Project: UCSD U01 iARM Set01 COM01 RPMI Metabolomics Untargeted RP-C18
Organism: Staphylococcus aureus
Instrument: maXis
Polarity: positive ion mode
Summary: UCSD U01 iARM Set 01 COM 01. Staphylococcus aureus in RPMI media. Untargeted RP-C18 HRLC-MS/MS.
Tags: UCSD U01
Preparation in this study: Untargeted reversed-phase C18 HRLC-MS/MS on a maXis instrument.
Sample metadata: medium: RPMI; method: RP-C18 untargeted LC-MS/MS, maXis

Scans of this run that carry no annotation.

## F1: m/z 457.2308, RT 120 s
70.0716,18 84.0500,15 110.0759,23 118.0900,26 147.0807,16 155.0960,11 183.1160,100 184.1194,11 211.1112,36 212.1127,12
213.0899,11 215.1434,75 227.1052,13 229.1211,62 230.1205,31 244.1329,31 266.1282,24 305.1371,9 323.1491,21 408.2371,11
436.2345,33 437.2351,15

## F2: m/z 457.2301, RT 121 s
70.0721,21 84.0507,14 110.0745,13 118.0908,32 130.0568,11 147.0815,17 155.0955,9 183.1165,100 184.1199,16 211.1120,27
215.1429,53 216.1463,8 227.1082,11 229.1220,86 230.1206,19 244.1332,26 266.1286,20 267.1271,10 323.1484,17 408.2416,20
436.2318,41 437.2352,10

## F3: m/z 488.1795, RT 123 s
70.0718,13 120.0853,22 129.1068,19 130.0581,12 130.0903,12 147.0795,11 147.1178,11 171.0809,36 182.0488,79 183.1533,19
197.1333,15 199.0748,12 226.1199,15 229.1232,15 229.1581,100 244.1354,22 244.1672,11 262.1424,15 263.0739,15 263.1440,15
345.1588,11 486.2584,44

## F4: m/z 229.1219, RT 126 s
72.0876,38 84.0504,100 86.1026,3 113.1131,4 118.0914,9 138.0957,12 141.1064,6 155.1207,4 183.1173,23

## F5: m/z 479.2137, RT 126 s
130.0547,5 147.0828,4 150.0606,22 151.0675,21 152.0362,6 157.1012,17 168.0692,6 185.0965,6 203.1054,6 214.0595,13
229.1582,54 230.1610,7 237.1251,7 244.1353,4 249.0926,19 250.1182,5 251.1035,100 252.1051,12 253.1136,5 312.1936,4
378.1298,7 477.2011,8

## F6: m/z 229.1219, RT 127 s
72.0872,37 84.0503,100 85.0525,4 118.0915,10 138.0962,10 141.1070,5 155.1223,5 183.1172,24

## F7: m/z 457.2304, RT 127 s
70.0721,12 72.0870,6 84.0496,13 110.0757,10 118.0913,32 147.0799,6 155.1218,5 183.1169,100 184.1208,13 211.1124,21
212.1124,5 215.1423,27 227.1043,6 229.1221,84 230.1228,11 244.1326,18 266.1287,13 305.1384,8 323.1475,13 408.2371,9
436.2326,22 437.2355,9

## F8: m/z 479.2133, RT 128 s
74.0683,7 102.0579,4 150.0597,20 151.0682,24 152.0363,7 157.1024,17 167.0841,6 168.0697,9 203.1068,5 214.0562,18
217.0879,5 229.1255,6 229.1581,60 230.1609,7 244.1344,5 245.0763,5 247.1300,6 249.0947,22 251.1045,100 252.1055,18
378.1316,9 477.1962,9

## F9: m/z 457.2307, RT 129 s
70.0718,7 72.0869,9 84.0501,13 110.0766,16 118.0911,41 130.0542,5 147.0796,11 155.0978,10 183.1171,100 184.1197,18
211.1117,23 215.1426,30 227.1064,8 229.1217,78 230.1218,15 244.1336,19 266.1258,11 305.1376,5 323.1484,11 408.2394,8
436.2337,20 437.2350,5

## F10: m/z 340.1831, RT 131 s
70.0718,23 84.0506,8 86.1022,6 110.0763,100 111.0788,7 130.0548,19 147.0814,19 155.0972,55 176.0870,6 186.0914,9
221.1068,9 227.1066,10 244.1322,11 248.1187,9 249.1014,22 266.1275,51 267.1308,5 287.1281,7 288.1114,29 305.1382,30
306.1357,7 323.1491,38

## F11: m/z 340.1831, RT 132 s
70.0722,25 86.1024,6 110.0764,100 130.0552,16 147.0813,18 155.0972,51 186.0918,7 221.1079,11 227.1075,9 244.1343,14
248.1175,9 249.1012,25 253.1690,6 260.1189,8 266.1284,50 267.1302,6 287.1289,9 288.1126,26 305.1385,30 306.1241,7
323.1499,36 324.1547,6

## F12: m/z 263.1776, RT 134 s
70.0718,89 84.0509,25 84.0869,31 86.1026,98 87.1059,7 98.0649,18 107.0541,10 110.0779,8 126.0592,7 129.1074,40
130.0554,10 130.0715,12 130.0922,47 136.0799,10 147.1172,72 150.0641,6 157.1382,66 158.1429,8 167.0857,14 226.1589,19
244.1696,100 245.1722,14

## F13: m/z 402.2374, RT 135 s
72.0869,20 84.0858,5 86.1023,44 87.1030,3 116.0385,6 129.1077,54 130.1099,4 133.0661,100 134.0677,6 143.1228,20
157.1031,15 158.1049,3 171.1175,44 172.1206,5 173.1344,4 197.1331,3 215.1073,8 225.1634,3 232.1315,13 270.1866,6
272.1274,4 289.1533,6

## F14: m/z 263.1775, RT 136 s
70.0720,83 84.0507,26 84.0869,30 86.1025,95 98.0657,11 110.0761,9 126.0595,6 129.1080,25 130.0545,8 130.0728,6
130.0920,31 133.0376,7 146.0660,6 147.1175,56 157.1389,47 167.0870,16 188.0754,5 195.0806,12 198.1188,8 226.1592,9
244.1694,100 245.1742,10

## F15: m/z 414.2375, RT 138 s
70.0719,23 84.0514,5 86.1021,20 102.0602,6 116.0749,13 129.1086,10 130.0559,17 143.1219,22 147.0814,50 157.1392,12
159.0967,7 183.1533,9 196.0638,6 197.1313,6 213.0903,10 213.1279,25 214.1307,9 226.1224,6 227.1071,17 244.1332,100
245.1357,14 316.1887,7

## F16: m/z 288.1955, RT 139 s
69.0767,6 70.0729,5 72.0866,8 84.0873,10 86.1026,100 110.0739,7 118.0917,19 129.1070,37 130.0654,4 130.0898,8
139.0935,4 143.1221,13 144.0733,3 144.1061,10 146.0635,4 157.0988,4 161.0746,5 171.1192,5 173.1331,8 175.1138,16
199.1110,4 262.1443,4

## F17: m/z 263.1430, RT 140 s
70.0720,89 71.0751,6 84.0510,16 84.0866,23 86.1025,100 98.0644,10 104.0574,6 107.0544,6 110.0767,13 120.0866,12
126.0604,6 129.1073,25 130.0913,46 144.0859,5 147.1181,50 157.1387,39 167.0860,19 195.0819,12 209.1340,7 226.1609,11
244.1699,69 245.1720,10

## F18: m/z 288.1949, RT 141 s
69.0769,4 70.0718,4 72.0857,4 84.0867,7 86.1028,100 87.1061,6 110.0780,6 118.0912,20 129.1083,30 130.0929,7
143.1230,12 147.1191,6 157.1031,6 161.0776,4 171.1135,5 175.1118,14 262.1450,4

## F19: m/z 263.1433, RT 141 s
70.0721,81 71.0761,6 84.0509,22 84.0873,24 86.1025,100 87.1055,7 98.0657,10 104.0595,6 110.0764,8 120.0865,8
126.0607,5 129.1077,20 130.0917,38 133.0379,6 147.1178,55 150.0621,6 157.1388,53 167.0873,23 195.0811,12 226.1582,13
244.1703,67 245.1730,10

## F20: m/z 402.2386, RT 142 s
72.0877,20 86.1026,39 87.0614,6 116.0404,3 129.1079,47 130.1117,3 133.0660,100 134.0694,5 143.1230,15 157.1029,16
171.1177,47 172.1209,5 215.1081,7 232.1338,15 270.1859,6 289.1535,5

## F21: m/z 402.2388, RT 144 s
72.0879,27 86.1025,37 87.0615,6 116.0397,4 129.1077,56 130.1110,4 133.0662,100 134.0685,5 143.1237,18 157.1029,16
171.1181,48 172.1207,4 215.1080,9 232.1339,14 270.1858,4 289.1561,6

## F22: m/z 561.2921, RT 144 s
72.0877,12 86.1029,10 169.1025,15 183.1535,12 186.1292,17 197.0974,18 197.1331,10 214.1236,100 215.1416,25 216.1030,16
217.1227,15 219.1394,12 226.0874,9 243.1398,11 244.0977,48 245.0833,13 326.1385,22 343.1655,90 344.1656,17 357.1801,16
411.2297,14 456.2486,12

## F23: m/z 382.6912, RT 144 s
70.0720,55 84.0501,20 84.0866,15 110.0775,33 120.0868,18 129.1072,38 130.0921,24 147.1181,36 164.1138,20 167.0871,52
178.0551,21 183.1545,42 185.0967,22 195.0816,38 196.0658,39 207.1550,36 211.1482,17 217.1385,39 226.1597,16 244.1710,100
264.1401,16 286.1781,27

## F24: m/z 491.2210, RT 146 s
70.0727,9 86.1025,4 101.0293,6 129.1078,4 136.0449,5 147.0820,4 154.0552,8 164.0393,5 171.0816,28 176.0437,4
182.0502,73 183.0534,8 183.1550,9 199.0766,8 221.0649,4 229.1596,100 230.1621,13 244.1337,7 246.0481,8 263.0743,14
341.1868,4 427.2233,6

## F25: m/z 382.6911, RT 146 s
70.0722,45 84.0507,22 84.0869,15 102.0611,22 120.0864,18 129.1073,31 130.0916,22 147.1183,41 167.0868,59 178.0550,22
183.1547,46 185.0972,20 195.0814,45 196.0648,33 207.1547,47 211.1497,21 213.0911,16 217.1393,37 244.1705,100 245.1724,15
264.1413,23 286.1794,34

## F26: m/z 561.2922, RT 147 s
72.0877,11 86.1028,8 169.1022,13 186.1289,15 197.0972,20 197.1339,9 214.1237,100 215.1419,21 216.1033,17 219.1388,10
226.0876,10 243.1386,11 244.0978,47 245.0834,9 298.1447,9 315.1714,8 326.1396,23 343.1659,94 344.1668,20 357.1817,15
411.2286,13 456.2499,11

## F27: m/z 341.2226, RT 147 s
70.0717,44 84.0869,22 86.1028,26 110.0771,100 116.0775,11 120.0866,11 129.1092,25 130.0570,20 130.0916,17 143.1245,10
147.0826,21 147.1183,26 155.0978,31 169.1379,14 227.1140,12 244.1380,11 244.1700,54 249.1025,16 266.1304,32 288.1132,13
323.1506,12 341.2247,12

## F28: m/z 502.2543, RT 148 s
70.0722,12 84.0511,11 86.1023,11 102.0608,14 129.1080,12 130.0553,11 133.0663,12 148.0665,13 171.0802,7 187.1129,100
188.1163,11 189.0926,7 197.1333,27 199.0762,16 217.0873,12 240.1400,7 241.0865,15 243.1401,9 244.0986,11 244.1342,13
259.0979,15 500.2784,8

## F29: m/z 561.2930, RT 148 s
72.0878,14 86.1027,12 169.1031,14 186.1291,16 197.0974,21 197.1338,11 214.1238,100 215.1143,12 215.1425,23 216.1035,18
219.1387,14 226.0869,9 243.1393,10 244.0978,48 245.0823,20 298.1443,11 326.1396,22 343.1664,86 344.1641,19 357.1818,13
358.1675,10 411.2290,13

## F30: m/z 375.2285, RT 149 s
70.0728,19 72.0880,33 84.0506,24 86.1029,95 102.0611,34 116.0769,28 129.1083,100 130.0569,11 132.1078,16 136.0816,74
143.1243,17 157.1027,36 171.1181,50 182.0512,15 197.1342,14 199.0778,10 205.1241,14 217.0867,46 233.1330,39 243.1392,10
244.1341,9 279.1409,9
